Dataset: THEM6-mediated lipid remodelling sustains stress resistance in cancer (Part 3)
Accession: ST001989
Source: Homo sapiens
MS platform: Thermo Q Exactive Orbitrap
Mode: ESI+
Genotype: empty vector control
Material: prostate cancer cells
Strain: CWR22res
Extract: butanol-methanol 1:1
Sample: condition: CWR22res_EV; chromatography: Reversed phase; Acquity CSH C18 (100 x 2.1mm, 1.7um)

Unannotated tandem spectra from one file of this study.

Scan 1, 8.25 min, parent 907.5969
strong (>30%): 629.534 630.541
medium (5-30%): 291.903 299.266 343.308 597.372 822.071

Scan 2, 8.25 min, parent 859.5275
strong (>30%): 73.961 116.963 160.002 184.073 203.936 283.018 314.666 463.537 472.013

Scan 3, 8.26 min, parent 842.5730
strong (>30%): 565.518
medium (5-30%): 91.291 91.296 93.832 110.241 142.796 445.716

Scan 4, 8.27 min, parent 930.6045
strong (>30%): 653.549
medium (5-30%): 68.275 71.736 73.261 77.280 84.449 91.293 104.555 104.763 125.706 871.909

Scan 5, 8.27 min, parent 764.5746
strong (>30%): 184.073 623.501
medium (5-30%): 579.521
weak (<5%): 67.054 87.056 95.085 226.831 552.580

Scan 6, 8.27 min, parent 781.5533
strong (>30%): 146.981 184.073 598.481 722.470 781.544
medium (5-30%): 157.153 306.089 351.142 381.981

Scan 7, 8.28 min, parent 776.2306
strong (>30%): 184.073
medium (5-30%): 732.550
weak (<5%): 61.939

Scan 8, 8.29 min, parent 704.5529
strong (>30%): 184.073
medium (5-30%): 704.557
weak (<5%): 130.028 185.077 498.158 624.835

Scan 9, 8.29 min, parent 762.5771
strong (>30%): 577.517
medium (5-30%): 184.073
weak (<5%): 83.085 95.085 97.101 185.076 186.077

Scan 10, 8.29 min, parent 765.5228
strong (>30%): 184.073 624.504
medium (5-30%): 135.928 224.849 435.923 452.779 494.656 580.530

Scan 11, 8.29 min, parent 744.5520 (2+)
strong (>30%): 184.073
medium (5-30%): 115.040 142.885 152.801 185.077 223.062 559.788 744.551 1076.409 1451.737 1465.324

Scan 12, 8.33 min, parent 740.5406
strong (>30%): 184.073
medium (5-30%): 146.982 179.002 333.821 544.497 658.445

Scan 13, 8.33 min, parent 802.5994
strong (>30%): 184.073
medium (5-30%): 63.075 70.001 591.153

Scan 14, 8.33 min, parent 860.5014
strong (>30%): 577.517
medium (5-30%): 67.079 102.016 118.004 152.920 222.958 263.735

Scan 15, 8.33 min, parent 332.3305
strong (>30%): 332.330
medium (5-30%): 91.054 149.059 154.948 307.220
weak (<5%): 53.045 58.952 74.958 121.926

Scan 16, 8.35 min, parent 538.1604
strong (>30%): 167.055 299.060 300.063 301.058 417.034
medium (5-30%): 54.984 79.085 93.043 169.052 461.391 461.503 486.856

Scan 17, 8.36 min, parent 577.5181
strong (>30%): 56.058 95.086 314.117 314.248 529.933 577.513

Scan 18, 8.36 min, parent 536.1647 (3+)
strong (>30%): 262.252 299.061 415.034 503.106 518.492
medium (5-30%): 149.044 167.055 239.094 250.252 280.264 281.048 299.094 359.027 500.482 519.137 536.166
weak (<5%): 223.063 1248.785

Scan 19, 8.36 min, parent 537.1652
strong (>30%): 262.251 263.256 299.061 300.062 416.036 504.105
medium (5-30%): 73.940 119.030 167.055 281.050 324.098 344.977 505.389 519.496

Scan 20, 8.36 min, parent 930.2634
strong (>30%): 653.548
medium (5-30%): 68.039 82.949 91.898 96.922 176.160 357.066 431.086 544.822

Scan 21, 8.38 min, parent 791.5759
strong (>30%): 184.073 650.521
medium (5-30%): 185.077 606.535 791.567
weak (<5%): 81.070 93.070 113.840 135.116 218.036 282.015 649.519

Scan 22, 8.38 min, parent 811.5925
strong (>30%): 184.073
medium (5-30%): 80.038 176.001 185.076 186.077 201.985 207.998 338.696 786.969

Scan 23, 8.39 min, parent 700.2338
strong (>30%): 264.268 520.508
medium (5-30%): 252.268 282.279 355.068 359.026 371.100 502.498 682.558
weak (<5%): 60.044 223.063 297.080 299.060 429.086 490.496 504.511

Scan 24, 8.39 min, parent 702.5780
strong (>30%): 184.073 264.268 265.271 266.276 355.068 522.514
medium (5-30%): 69.979 350.993 375.388 436.779 684.575

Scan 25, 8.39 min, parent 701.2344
strong (>30%): 264.268 265.271 521.512 683.562
medium (5-30%): 223.062 283.282 285.009 298.082 299.061 300.060 355.068 356.069 359.028 371.103 372.102 430.085 503.500
weak (<5%): 102.884

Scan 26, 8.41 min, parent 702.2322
strong (>30%): 184.072 265.272 355.069 357.068 371.099 373.905

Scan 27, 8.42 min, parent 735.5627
strong (>30%): 184.073
medium (5-30%): 66.032 82.046 156.862 164.925 185.076 186.078 508.357

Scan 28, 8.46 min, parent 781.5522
strong (>30%): 146.981 184.073 598.485 722.474 781.550
medium (5-30%): 62.981 82.099 98.111 281.236 650.139

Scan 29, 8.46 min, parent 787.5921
strong (>30%): 184.073
medium (5-30%): 57.030 60.035 79.064 172.814 178.121 185.077 186.079 259.065 296.677 747.195

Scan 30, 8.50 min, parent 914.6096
strong (>30%): 637.554
medium (5-30%): 85.101 99.971 122.964 361.906 419.514 666.039 746.902 765.254 807.203 808.681 808.833 827.029

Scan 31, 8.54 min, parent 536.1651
strong (>30%): 299.061
medium (5-30%): 148.091 155.909 258.190 262.253 281.050 415.038

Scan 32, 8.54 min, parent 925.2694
strong (>30%): 72.051 89.079 366.002 475.715 546.237 717.356

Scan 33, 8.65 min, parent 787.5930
strong (>30%): 184.073 185.076
medium (5-30%): 186.078 187.081 260.748 787.589
weak (<5%): 209.260

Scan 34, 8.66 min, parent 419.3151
strong (>30%): 57.070 71.085 85.101 149.023
medium (5-30%): 96.942 120.976

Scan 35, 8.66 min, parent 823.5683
strong (>30%): 184.073 563.533
medium (5-30%): 85.101 147.066 149.154 264.207 367.716 725.572

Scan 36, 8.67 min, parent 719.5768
strong (>30%): 184.073
medium (5-30%): 185.076 719.570
weak (<5%): 66.023 81.939 105.997 143.053 186.077 309.316 409.713 668.638 714.165

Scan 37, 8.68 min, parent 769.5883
strong (>30%): 184.073
medium (5-30%): 86.096 146.981 185.076 186.077 574.564 586.482 710.479
weak (<5%): 316.158

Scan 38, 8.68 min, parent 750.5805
strong (>30%): 184.072 185.077 186.078 385.269 386.276 387.278
medium (5-30%): 129.027 132.833 132.860 146.818 169.209 187.081 364.259 365.265 575.654 681.862 750.581

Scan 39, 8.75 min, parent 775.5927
strong (>30%): 184.073 185.076 386.276
medium (5-30%): 81.070 186.077 385.271 390.275 775.586
weak (<5%): 67.054 95.085 109.101 124.913 289.117 313.858 391.280

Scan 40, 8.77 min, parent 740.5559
strong (>30%): 681.476 740.547
medium (5-30%): 86.096 242.805 250.990 258.002 263.142 644.380

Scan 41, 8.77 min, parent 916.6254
strong (>30%): 371.116 581.737 639.569 771.404
medium (5-30%): 119.050 321.329

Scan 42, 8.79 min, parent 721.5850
strong (>30%): 184.073 185.076
medium (5-30%): 90.955 186.077 285.240 286.245 313.272 314.275 524.476
weak (<5%): 67.055 70.974 116.961 117.970 284.777 523.469

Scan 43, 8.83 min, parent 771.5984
strong (>30%): 184.073 185.077 186.078
medium (5-30%): 70.062 334.834 444.962 549.236 620.944 659.223 759.746

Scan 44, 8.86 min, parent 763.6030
strong (>30%): 184.073
medium (5-30%): 65.071 185.077 444.284 521.766 700.703

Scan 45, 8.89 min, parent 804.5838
strong (>30%): 184.073
medium (5-30%): 804.585
weak (<5%): 76.923 135.830 249.186 587.658

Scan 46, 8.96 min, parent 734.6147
strong (>30%): 184.073
weak (<5%): 185.076

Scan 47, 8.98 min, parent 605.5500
strong (>30%): 95.970 116.010 215.062 248.967 265.131 514.736 523.795 538.342 569.495 605.545

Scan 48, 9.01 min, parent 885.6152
strong (>30%): 606.551 607.553 608.558
medium (5-30%): 113.949 341.300 428.408 528.656 874.422

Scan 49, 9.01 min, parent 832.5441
strong (>30%): 184.073
medium (5-30%): 734.565
weak (<5%): 136.071 316.282 360.440 603.249 675.675 692.025

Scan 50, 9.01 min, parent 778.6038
strong (>30%): 184.073
medium (5-30%): 734.567
weak (<5%): 203.249 303.699 407.061

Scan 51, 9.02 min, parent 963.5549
strong (>30%): 605.547
medium (5-30%): 73.102 73.980 259.962 377.108 504.412 525.520 745.473 831.197 882.810

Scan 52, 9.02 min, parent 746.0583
strong (>30%): 184.073
medium (5-30%): 185.076
weak (<5%): 86.096 146.981 697.475 698.476

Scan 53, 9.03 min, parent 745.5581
strong (>30%): 184.073
medium (5-30%): 185.076
weak (<5%): 86.096 146.981 697.475

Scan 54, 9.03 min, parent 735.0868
strong (>30%): 184.073
medium (5-30%): 185.076

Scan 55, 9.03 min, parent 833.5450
strong (>30%): 184.073
medium (5-30%): 185.075 638.113 690.683 735.563 803.223
weak (<5%): 88.005

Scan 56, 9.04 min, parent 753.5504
strong (>30%): 87.863 128.170 156.016 245.822 407.248 532.630 567.601 570.521 694.509

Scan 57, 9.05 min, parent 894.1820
strong (>30%): 131.020 148.174 288.789 389.854 469.937 617.549 749.086 789.645
medium (5-30%): 65.928 80.091 127.945 185.885 443.175 558.797 591.550 738.113

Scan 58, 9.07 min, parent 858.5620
strong (>30%): 184.073
medium (5-30%): 760.588
weak (<5%): 182.080 533.757 549.066 561.130 662.055

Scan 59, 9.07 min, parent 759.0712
strong (>30%): 184.073
medium (5-30%): 86.096 146.981 185.076 757.555
weak (<5%): 190.783 190.955 386.148 505.033 744.220

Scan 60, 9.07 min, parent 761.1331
strong (>30%): 184.073
medium (5-30%): 185.076
